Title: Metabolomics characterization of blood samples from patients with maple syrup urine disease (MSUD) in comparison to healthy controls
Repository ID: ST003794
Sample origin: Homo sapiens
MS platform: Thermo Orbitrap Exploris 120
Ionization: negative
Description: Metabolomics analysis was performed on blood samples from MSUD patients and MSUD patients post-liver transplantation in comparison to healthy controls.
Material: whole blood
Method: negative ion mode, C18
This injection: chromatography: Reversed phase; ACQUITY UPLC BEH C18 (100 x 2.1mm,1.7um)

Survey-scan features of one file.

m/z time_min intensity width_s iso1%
462.6440 7.25 4.9e5 10 -
543.6268 7.25 4.8e5 10 -
452.7320 7.25 4.5e5 18 -
442.0892 7.25 4.5e5 11 -
310.7775 7.25 4.4e5 13 -
635.5305 7.25 4.1e5 11 -
439.7635 7.25 3.9e5 13 -
610.5090 7.25 3.8e5 6 -
302.8352 7.25 3.5e5 9 -
288.8583 7.25 3.4e5 7 -
437.7663 7.25 3.2e5 19 -
487.3047 7.25 3.2e5 3 -
263.8639 7.25 3.0e5 17 -
602.5940 7.25 3.0e5 7 -
163.8963 7.26 3.3e6 8 -
118.9297 7.26 2.7e6 38 -
270.7979 7.26 2.1e6 23 -
282.7776 7.26 1.9e6 14 -
327.7676 7.26 1.8e6 13 -
210.8418 7.26 1.5e6 30 -
358.7071 7.26 1.0e6 6 -
342.7332 7.26 1.0e6 13 -
352.7893 7.26 9.5e5 19 -
344.7303 7.26 9.2e5 10 -
416.6654 7.26 8.7e5 6 -
383.7288 7.26 6.7e5 10 -
248.9215 7.26 6.0e5 13 -
404.6856 7.26 5.5e5 4 -
158.9779 7.26 5.4e5 4 -
356.7836 7.26 5.0e5 8 -
356.7098 7.26 4.8e5 6 -
608.5119 7.26 4.5e5 8 -
575.5748 7.26 4.1e5 6 -
191.8544 7.26 4.1e5 6 -
594.5346 7.26 3.9e5 9 -
413.7334 7.26 3.8e5 12 -
141.8672 7.26 3.8e5 5 -
337.7964 7.26 3.7e5 12 -
352.7618 7.26 3.6e5 7 -
633.5335 7.26 3.5e5 7 -
566.5271 7.26 3.3e5 4 -
232.9076 7.26 3.3e5 19 -
646.5757 7.26 3.1e5 12 -
286.7719 7.27 2.4e6 12 -
146.9968 7.27 1.6e6 13 -
120.9267 7.27 1.3e6 14 -
208.8447 7.27 1.3e6 28 -
146.9719 7.27 8.8e5 12 -
476.6209 7.27 8.2e5 7 -
402.6886 7.27 7.8e5 9 -
228.8130 7.27 7.4e5 10 -
400.6914 7.27 6.7e5 9 -
221.9024 7.27 4.6e5 8 -
505.6369 7.27 4.5e5 10 -
563.5950 7.27 4.2e5 7 -
499.6456 7.27 3.8e5 12 -
604.5911 7.27 3.6e5 10 -
83.9742 7.27 3.5e5 14 -
570.6456 7.27 3.2e5 11 -
389.7203 7.27 3.2e5 6 -
284.7748 7.28 3.4e6 12 -
150.8857 7.28 3.2e6 33 -
165.8936 7.28 2.0e6 53 -
226.8159 7.28 1.6e6 12 -
253.8351 7.28 1.5e6 23 -
112.8948 7.28 1.4e6 9 -
288.7690 7.28 9.7e5 7 -
443.6843 7.28 8.3e5 14 -
360.7044 7.28 7.2e5 7 -
478.6179 7.28 7.1e5 5 -
534.5792 7.28 6.4e5 7 56
577.5721 7.28 5.8e5 4 -
517.6162 7.28 5.7e5 6 -
432.6391 7.28 5.6e5 5 -
234.8476 7.28 5.2e5 11 -
220.8981 7.28 5.1e5 18 -
401.6997 7.28 5.1e5 5 -
318.7196 7.28 4.9e5 3 -
420.6596 7.28 4.8e5 10 -
544.6354 7.28 4.5e5 8 -
399.7026 7.28 4.4e5 2 -
170.8540 7.28 4.3e5 11 -
468.7056 7.28 3.7e5 18 -
617.5592 7.28 3.6e5 10 -
637.5278 7.28 3.2e5 7 -
463.6524 7.28 3.0e5 6 -
300.7486 7.28 2.0e6 6 -
148.9693 7.28 1.9e6 38 -
325.7705 7.28 1.6e6 7 -
168.8568 7.28 1.4e6 9 -
224.8187 7.28 1.1e6 9 -
146.9581 7.28 9.3e5 2 -
501.6426 7.28 7.4e5 9 -
418.6627 7.28 6.9e5 11 -
242.7900 7.28 6.8e5 6 -
269.8091 7.28 6.8e5 7 -
304.7430 7.28 6.7e5 5 -
474.6237 7.28 6.6e5 7 -
561.5979 7.28 6.0e5 11 -
374.6813 7.28 5.9e5 3 -
492.5947 7.28 5.8e5 6 -
259.9268 7.28 5.6e5 26 -
331.7620 7.28 5.4e5 6 -
434.6362 7.28 5.2e5 5 -
490.5979 7.28 4.8e5 5 -
164.9372 7.28 4.4e5 6 -
362.7014 7.28 4.3e5 5 -
244.7871 7.28 4.3e5 6 -
592.5378 7.28 3.9e5 11 -
548.5560 7.28 3.8e5 7 -
428.7185 7.28 3.8e5 3 -
508.5686 7.28 3.8e5 3 -
552.5502 7.28 3.6e5 6 -
261.8668 7.28 3.5e5 12 -
294.8307 7.28 3.4e5 13 -
314.7253 7.28 3.4e5 4 -
457.6611 7.28 3.3e5 4 -
201.9056 7.28 3.0e5 2 -
302.7458 7.29 1.5e6 8 -
251.8380 7.29 1.3e6 21 -
298.7515 7.29 1.3e6 5 -
166.8598 7.29 1.1e6 12 -
195.8759 7.29 8.1e5 11 -
459.6583 7.29 7.4e5 6 -
343.7413 7.29 6.9e5 6 -
461.6554 7.29 6.1e5 6 -
410.7476 7.29 6.1e5 11 -
376.6780 7.29 6.0e5 6 -
316.7224 7.29 5.8e5 4 -
494.5916 7.29 5.0e5 5 -
341.7441 7.29 4.6e5 6 -
345.7385 7.29 4.6e5 7 -
315.7876 7.29 4.6e5 12 -
521.6108 7.29 4.5e5 4 -
546.6326 7.29 4.3e5 7 -
240.7928 7.29 4.3e5 10 -
403.6969 7.29 4.0e5 5 -
593.5463 7.29 3.8e5 4 -
370.7602 7.29 3.5e5 4 -
184.8310 7.29 3.5e5 8 -
137.9170 7.30 2.4e6 14 -
742.5381 7.30 7.8e5 5 -
136.8765 7.30 7.8e5 28 -
486.6770 7.30 5.1e5 13 -
182.8338 7.30 3.7e5 7 -
488.6741 7.30 3.6e5 12 -
279.9202 7.32 2.9e6 2 -
820.5620 7.32 1.7e6 5 57
281.9172 7.32 1.5e6 2 -
235.9240 7.32 1.3e6 3 -
321.8145 7.32 1.1e6 3 -
847.5815 7.32 7.1e5 2 -
224.8264 7.32 6.1e5 1 -
273.8859 7.32 3.3e6 3 -
239.7600 7.32 3.1e6 2 -
270.8923 7.32 3.1e6 3 -
175.9679 7.32 2.9e6 3 -
213.9504 7.32 2.6e6 3 -
233.9271 7.32 1.9e6 3 -
163.9555 7.32 1.9e6 3 -
245.7523 7.32 1.5e6 2 -
319.8178 7.32 1.0e6 3 -
222.8292 7.32 9.5e5 3 -
81.9771 7.32 5.8e5 54 -
203.7986 7.33 2.4e6 3 -
170.8472 7.33 2.2e6 1 -
316.7067 7.33 1.8e6 3 -
178.8331 7.33 1.7e6 3 -
212.9432 7.33 1.5e6 3 -
318.7039 7.33 1.2e6 2 -
218.9339 7.33 1.2e6 3 -
211.8869 7.33 1.1e6 3 -
152.9434 7.33 1.1e6 2 -
210.8079 7.33 1.0e6 1 -
169.9338 7.33 1.0e6 4 -
121.9491 7.33 8.2e5 3 -
156.8649 7.34 3.8e6 5 -
208.9049 7.34 3.3e6 7 -
175.8390 7.34 3.3e6 2 -
315.8974 7.34 3.0e6 3 -
330.8904 7.34 2.8e6 2 -
151.8732 7.34 2.4e6 6 -
184.8796 7.34 2.1e6 4 -
397.7939 7.34 2.0e6 4 -
335.8190 7.34 1.7e6 5 -
177.8360 7.34 1.3e6 3 -
296.7935 7.34 1.3e6 6 -
256.8355 7.34 1.2e6 5 -
258.8331 7.34 7.7e5 3 -
260.7670 7.34 7.1e5 3 -
255.8363 7.35 3.7e6 4 -
114.9193 7.35 2.9e6 19 -
290.8021 7.35 2.6e6 5 -
328.7879 7.35 2.4e6 5 -
304.8252 7.35 2.4e6 6 -
280.7734 7.35 1.5e6 5 -
210.9022 7.35 1.1e6 2 -
305.8093 7.35 1.0e6 4 -
396.7505 7.35 1.0e6 5 -
184.8675 7.35 9.2e5 3 -
80.1437 7.35 8.5e5 5 -
399.7909 7.36 3.8e6 3 30
96.9271 7.36 3.4e6 4 -
199.8600 7.36 3.0e6 4 -
166.9398 7.36 3.0e6 11 -
158.8459 7.36 2.9e6 3 -
337.8163 7.36 2.8e6 5 -
184.9740 7.36 2.0e6 4 -
380.6872 7.36 1.8e6 5 -
449.7048 7.36 1.7e6 3 -
339.8133 7.36 1.7e6 6 -
341.7898 7.36 1.6e6 5 -
280.7878 7.36 1.6e6 5 -
293.7833 7.36 1.5e6 3 -
156.9075 7.36 1.5e6 6 -
203.8552 7.36 1.5e6 4 -
310.7706 7.36 1.5e6 5 -
453.6992 7.36 1.4e6 5 -
353.7532 7.36 1.4e6 3 -
246.8734 7.36 1.3e6 4 -
185.9230 7.36 1.3e6 6 -
318.8017 7.36 1.3e6 5 -
352.8087 7.36 1.1e6 4 -
358.8011 7.36 9.8e5 2 -
179.9911 7.36 7.8e5 3 -
313.7952 7.36 3.9e6 6 -
294.7961 7.36 3.7e6 5 -
292.7992 7.36 3.5e6 5 -
355.7822 7.36 3.5e6 4 35
161.9019 7.36 3.2e6 6 -
183.9265 7.36 2.5e6 4 -
326.7913 7.36 2.3e6 4 -
354.8063 7.36 2.3e6 5 -
492.6083 7.36 2.2e6 4 -
451.7021 7.36 2.2e6 4 -
272.7564 7.36 1.9e6 3 -
399.6858 7.36 1.8e6 2 -
226.7475 7.36 1.7e6 3 -
140.8869 7.36 1.6e6 7 -
433.7350 7.36 1.4e6 4 -
333.7789 7.36 1.3e6 4 -
461.7309 7.36 1.3e6 4 -
382.8011 7.36 1.0e6 3 -
387.7230 7.36 9.1e5 16 -
80.0652 7.36 9.0e5 4 -
268.7617 7.37 3.7e6 4 -
270.7588 7.37 3.6e6 4 -
398.6851 7.37 3.6e6 4 -
427.6805 7.37 3.2e6 4 -
336.7950 7.37 3.2e6 6 -
394.6906 7.37 3.1e6 4 -
144.9117 7.37 2.9e6 8 -
412.6570 7.37 2.9e6 4 42
295.7806 7.37 2.7e6 5 -
309.8010 7.37 2.7e6 5 -
208.8426 7.37 2.7e6 5 -
130.8599 7.37 2.6e6 6 -
378.6902 7.37 2.5e6 5 -
494.6058 7.37 2.3e6 4 -
157.9147 7.37 2.3e6 5 -
356.8035 7.37 2.3e6 5 -
184.9718 7.37 1.9e6 6 -
315.7922 7.37 1.8e6 6 -
452.7031 7.37 1.7e6 4 -
297.7779 7.37 1.6e6 4 -
303.0941 7.37 1.5e6 8 -
327.7674 7.37 1.5e6 4 -
353.7851 7.37 1.4e6 5 -
472.6133 7.37 1.4e6 2 -
159.9112 7.37 1.3e6 6 -
353.7420 7.37 1.3e6 3 -
140.8852 7.37 1.2e6 7 -
512.6663 7.37 1.1e6 4 -
236.9047 7.37 1.1e6 4 -
80.1339 7.37 9.5e5 6 -
206.8454 7.38 3.4e6 4 -
407.7177 7.38 3.2e6 5 -
423.6869 7.38 3.0e6 3 -
284.7676 7.38 2.7e6 6 -
388.7189 7.38 2.6e6 5 -
130.9167 7.38 2.4e6 4 -
420.6887 7.38 2.1e6 3 -
266.7643 7.38 1.7e6 4 -
500.6401 7.38 1.7e6 4 -
423.7065 7.38 1.6e6 3 -
376.6930 7.38 1.5e6 5 -
398.7478 7.38 1.4e6 6 -
404.6927 7.38 1.3e6 4 -
158.9045 7.38 1.3e6 2 -
406.6899 7.38 1.1e6 4 -
491.6112 7.38 1.1e6 2 -
184.8819 7.38 1.1e6 2 -
474.6104 7.38 1.1e6 3 -
431.7384 7.38 1.0e6 3 -
168.9370 7.38 9.5e5 13 -
218.8714 7.38 8.7e5 7 -
136.8799 7.38 8.0e5 4 -
414.6542 7.39 3.9e6 4 -
130.9156 7.39 2.9e6 4 -
204.8483 7.39 2.9e6 4 -
397.6887 7.39 2.4e6 4 -
226.8718 7.39 2.2e6 3 -
139.9235 7.39 2.1e6 6 -
405.7205 7.39 2.0e6 4 -
415.6549 7.39 1.9e6 3 -
395.6916 7.39 1.8e6 3 -
328.7204 7.39 1.8e6 3 -
474.6418 7.39 1.6e6 4 -
502.6368 7.39 1.5e6 4 -
286.7647 7.39 1.5e6 5 -
308.7731 7.39 1.4e6 5 -
337.7961 7.39 1.4e6 5 -
332.7823 7.39 1.4e6 3 -
227.8162 7.39 1.3e6 2 -
472.6444 7.39 1.2e6 4 -
359.7767 7.39 1.1e6 5 -
493.6087 7.39 9.7e5 3 -
511.6682 7.39 9.6e5 3 -
282.7705 7.40 3.2e6 5 -
342.7861 7.40 2.8e6 5 -
96.9271 7.40 2.6e6 8 -
339.7930 7.40 2.6e6 5 -
400.6825 7.40 2.3e6 4 -
143.9149 7.40 2.2e6 7 -
386.7218 7.40 2.2e6 5 -
490.6108 7.40 2.2e6 4 -
438.7062 7.40 2.0e6 5 -
138.9509 7.40 1.8e6 6 -
140.9481 7.40 1.7e6 6 -
390.7163 7.40 1.6e6 5 -
298.7445 7.40 1.6e6 5 -
414.7489 7.40 1.4e6 4 -
241.8328 7.40 1.2e6 3 -
464.6618 7.40 1.1e6 4 -
111.9258 7.40 2.3e6 16 -
140.9238 7.40 1.8e6 7 -
186.9309 7.40 1.5e6 2 -
520.6973 7.40 1.3e6 2 -
440.7459 7.41 2.9e6 5 -
471.7597 7.41 1.4e6 5 -
216.8742 7.41 1.3e6 7 -
236.7692 7.41 1.3e6 4 -
153.9728 7.41 9.8e5 6 -
450.7750 7.42 3.5e6 2 -
347.8244 7.42 3.2e6 2 -
352.8154 7.42 3.0e6 2 -
461.8047 7.42 3.0e6 4 -
568.7499 7.42 2.9e6 2 54
451.7756 7.42 2.6e6 1 -
298.9074 7.42 2.0e6 3 -
558.7213 7.42 1.9e6 1 -
560.7184 7.42 1.6e6 2 -
375.8398 7.42 1.4e6 3 -
458.7644 7.42 1.3e6 2 -
481.7885 7.42 1.2e6 4 -
377.8373 7.42 7.6e5 6 -
466.7956 7.43 3.5e6 4 47
104.9588 7.43 3.2e6 5 -
578.7788 7.43 3.1e6 4 -
577.7822 7.43 3.0e6 3 -
579.7798 7.43 2.3e6 3 -
566.7522 7.43 2.3e6 4 -
574.7835 7.43 2.1e6 3 -
580.7767 7.43 1.9e6 3 -
383.8712 7.43 1.5e6 5 -
164.9982 7.43 1.4e6 4 -
672.7015 7.43 1.3e6 2 -
499.8490 7.43 1.2e6 4 -
332.8521 7.43 1.2e6 4 -
581.7778 7.43 1.2e6 2 -
385.8690 7.43 1.2e6 5 -
682.7310 7.43 1.1e6 3 -
692.7602 7.43 1.0e6 3 -
489.8202 7.43 9.2e5 6 -
99.9247 7.43 9.2e5 5 -
560.8131 7.43 8.3e5 2 -
565.7561 7.43 8.2e5 2 -
121.9492 7.43 8.1e5 4 -
680.7326 7.43 7.7e5 3 -
684.7285 7.43 7.7e5 3 -
246.9375 7.43 5.9e5 4 -
306.9390 7.44 3.8e6 3 30
471.8333 7.44 3.8e6 3 -
588.8078 7.44 3.8e6 3 53
163.0010 7.44 3.3e6 5 -
371.8764 7.44 3.2e6 3 -
173.0298 7.44 3.0e6 3 -
452.8665 7.44 2.5e6 3 -
137.9441 7.44 2.4e6 5 -
597.8403 7.44 2.3e6 2 -
594.8416 7.44 2.2e6 2 -
251.9251 7.44 2.1e6 4 -
225.9068 7.44 2.1e6 4 -
595.8421 7.44 2.0e6 2 -
393.8999 7.44 1.9e6 3 43
372.8727 7.44 1.8e6 3 -
338.8862 7.44 1.5e6 4 -
106.9561 7.44 1.4e6 6 -
135.0059 7.44 1.4e6 4 -
169.9337 7.44 1.4e6 4 -
